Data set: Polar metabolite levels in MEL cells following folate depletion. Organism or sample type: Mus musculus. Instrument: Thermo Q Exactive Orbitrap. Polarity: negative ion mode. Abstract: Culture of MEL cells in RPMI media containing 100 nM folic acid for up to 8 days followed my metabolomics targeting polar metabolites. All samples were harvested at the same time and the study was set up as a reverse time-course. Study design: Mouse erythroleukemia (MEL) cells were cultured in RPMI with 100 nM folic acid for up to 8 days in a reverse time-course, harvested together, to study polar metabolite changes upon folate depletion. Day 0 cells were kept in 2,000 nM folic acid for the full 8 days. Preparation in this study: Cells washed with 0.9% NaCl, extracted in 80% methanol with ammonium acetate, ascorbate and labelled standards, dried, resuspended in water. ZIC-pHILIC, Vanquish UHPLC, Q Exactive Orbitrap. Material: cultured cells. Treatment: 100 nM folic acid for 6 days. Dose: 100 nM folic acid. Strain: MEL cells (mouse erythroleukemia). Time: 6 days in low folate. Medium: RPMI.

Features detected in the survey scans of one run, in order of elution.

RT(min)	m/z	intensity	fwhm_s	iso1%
2.07	169.124	1.4e5	16	-
2.07	958.525	8.4e4	32	85
2.07	343.214	6.7e4	13	-
2.07	85.005	4.0e4	9	-
2.07	287.151	3.0e4	6	-
2.09	239.093	3.4e5	10	-
2.09	141.093	2.4e5	12	-
2.09	89.043	2.0e5	10	-
2.09	291.182	1.3e5	10	-
2.09	139.077	1.1e5	9	-
2.09	83.014	1.1e5	12	-
2.09	256.102	8.7e4	9	-
2.09	351.035	7.8e4	6	-
2.09	277.157	6.7e4	7	-
2.09	303.139	6.7e4	6	-
2.09	163.077	6.3e4	12	-
2.09	170.119	5.4e4	93	-
2.09	341.282	4.9e4	9	-
2.12	128.036	4.7e5	167	-
2.12	185.119	1.4e5	20	-
2.12	331.141	1.2e5	13	-
2.12	238.109	9.4e4	20	-
2.12	269.177	9.2e4	12	-
2.12	145.124	7.6e4	9	-
2.12	862.561	3.5e4	6	-
2.14	524.245	1.1e5	7	-
2.14	213.114	7.6e4	17	-
2.14	258.030	5.2e4	7	-
2.14	263.634	4.9e4	7	-
2.14	181.088	4.2e4	19	-
2.14	281.177	4.1e4	13	-
2.17	171.103	4.4e5	13	-
2.17	228.161	4.1e5	7	-
2.17	431.231	2.3e5	7	-
2.17	243.172	1.7e5	7	-
2.17	378.243	1.6e5	9	-
2.17	152.535	1.2e5	10	-
2.17	199.770	1.1e5	7	-
2.17	229.109	8.2e4	9	-
2.17	164.095	7.9e4	6	-
2.17	167.108	7.7e4	23	-
2.17	300.159	7.3e4	6	-
2.17	170.029	6.1e4	9	-
2.17	514.674	4.3e4	9	-
2.17	526.261	4.2e4	7	-
2.17	263.130	3.8e4	61	-
2.19	111.045	4.4e5	7	-
2.19	179.036	4.3e5	4	-
2.19	216.071	3.5e5	6	-
2.19	127.077	3.3e5	6	-
2.19	344.037	2.8e5	7	-
2.19	183.103	1.9e5	9	-
2.19	145.087	1.8e5	6	-
2.19	417.215	1.8e5	4	-
2.19	159.103	1.6e5	12	-
2.19	199.098	1.3e5	10	-
2.19	227.093	1.3e5	9	-
2.19	315.183	1.3e5	4	-
2.19	243.124	1.3e5	7	-
2.19	285.127	1.2e5	6	-
2.19	192.043	1.1e5	6	-
2.19	301.159	1.0e5	7	-
2.19	243.088	1.0e5	10	-
2.19	501.667	9.2e4	7	-
2.19	255.161	7.6e4	10	-
2.19	293.151	7.3e4	4	-
2.19	453.236	7.3e4	7	-
2.19	186.114	6.5e4	6	-
2.19	173.082	6.4e4	69	-
2.19	273.135	5.5e4	25	-
2.19	197.083	5.4e4	22	-
2.19	151.077	4.9e4	17	-
2.19	257.104	4.7e4	9	-
2.19	152.072	4.4e4	15	-
2.19	78.959	4.1e4	15	-
2.19	259.119	4.0e4	20	-
2.19	183.067	3.5e4	10	-
2.19	226.109	3.3e4	111	-
2.21	207.013	4.3e5	15	-
2.21	215.093	1.6e5	7	-
2.21	149.061	1.5e5	6	-
2.21	169.088	1.3e5	29	-
2.21	381.125	1.2e5	7	-
2.21	213.078	1.1e5	15	-
2.21	229.156	9.7e4	6	-
2.21	372.158	9.3e4	6	-
2.21	223.109	8.6e4	6	-
2.21	135.046	7.9e4	51	-
2.21	201.078	7.2e4	44	-
2.21	217.109	5.7e4	10	-
2.21	79.957	4.6e4	15	-
2.21	127.052	4.1e4	113	-
2.21	99.045	3.8e4	123	-
2.21	141.056	3.5e4	51	-
2.24	202.109	1.4e5	20	-
2.24	448.214	6.2e4	7	-
2.24	216.110	5.8e4	19	-
2.24	194.083	5.6e4	20	-
2.24	243.136	4.6e4	19	-
2.26	243.161	6.9e4	9	-
